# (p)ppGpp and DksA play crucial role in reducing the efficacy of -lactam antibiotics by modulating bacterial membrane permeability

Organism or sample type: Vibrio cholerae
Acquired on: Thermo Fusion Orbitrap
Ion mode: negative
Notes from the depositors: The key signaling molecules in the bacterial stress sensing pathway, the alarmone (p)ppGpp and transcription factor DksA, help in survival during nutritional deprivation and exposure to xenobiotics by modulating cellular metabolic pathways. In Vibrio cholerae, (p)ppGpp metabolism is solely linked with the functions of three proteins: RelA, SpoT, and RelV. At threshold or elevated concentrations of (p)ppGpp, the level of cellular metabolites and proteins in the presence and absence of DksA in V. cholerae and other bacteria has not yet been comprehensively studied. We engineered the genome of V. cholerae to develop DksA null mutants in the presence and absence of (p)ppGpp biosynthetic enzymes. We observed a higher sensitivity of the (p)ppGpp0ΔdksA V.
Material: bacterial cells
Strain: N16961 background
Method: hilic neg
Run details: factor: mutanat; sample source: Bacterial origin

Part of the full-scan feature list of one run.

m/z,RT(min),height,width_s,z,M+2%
180.8398,7.88,9.8e3,9,-,-
418.3259,7.88,7.8e3,133,-,-
154.9282,7.88,5.7e3,106,-,-
144.0664,7.88,5.0e3,73,-,-
592.7982,7.88,5.0e3,16,-,-
278.9293,7.91,4.6e4,129,-,-
94.9249,7.91,2.3e4,97,-,-
392.9378,7.91,1.3e4,214,-,-
556.8864,7.91,1.1e4,35,-,-
400.8675,7.91,7.0e3,66,-,-
180.0877,7.91,5.9e3,50,-,-
211.1340,7.91,5.6e3,48,-,-
510.7948,7.91,5.4e3,43,-,-
220.1469,7.91,5.3e3,19,-,-
382.8865,7.91,5.2e3,44,-,-
256.8820,7.94,1.1e4,147,-,-
514.8760,7.94,6.9e3,44,-,-
534.8394,7.94,6.0e3,85,-,-
154.9750,7.94,5.9e3,108,-,-
494.8859,7.94,5.7e3,30,-,-
410.8203,7.94,4.9e3,41,-,-
314.9058,7.97,1.0e4,53,-,-
436.8623,7.97,6.6e3,69,-,-
264.9136,7.97,5.6e3,64,-,-
236.9713,7.97,5.4e3,34,-,-
498.8447,7.97,4.7e3,23,-,-
272.9135,8.00,6.0e3,165,-,-
606.7759,8.00,5.8e3,97,-,-
134.8945,8.03,3.8e4,117,-,-
178.8404,8.03,1.3e4,90,-,-
310.8513,8.03,1.3e4,205,-,-
229.0120,8.03,7.1e3,80,-,-
328.8748,8.03,6.7e3,34,-,-
608.7723,8.03,5.5e3,50,-,-
122.0327,8.06,6.7e3,124,-,-
426.8517,8.06,5.9e3,53,-,-
123.0086,8.06,5.4e3,122,-,-
588.8086,8.06,5.1e3,101,-,-
354.8594,8.09,1.4e4,259,-,-
230.8403,8.09,1.1e4,117,-,-
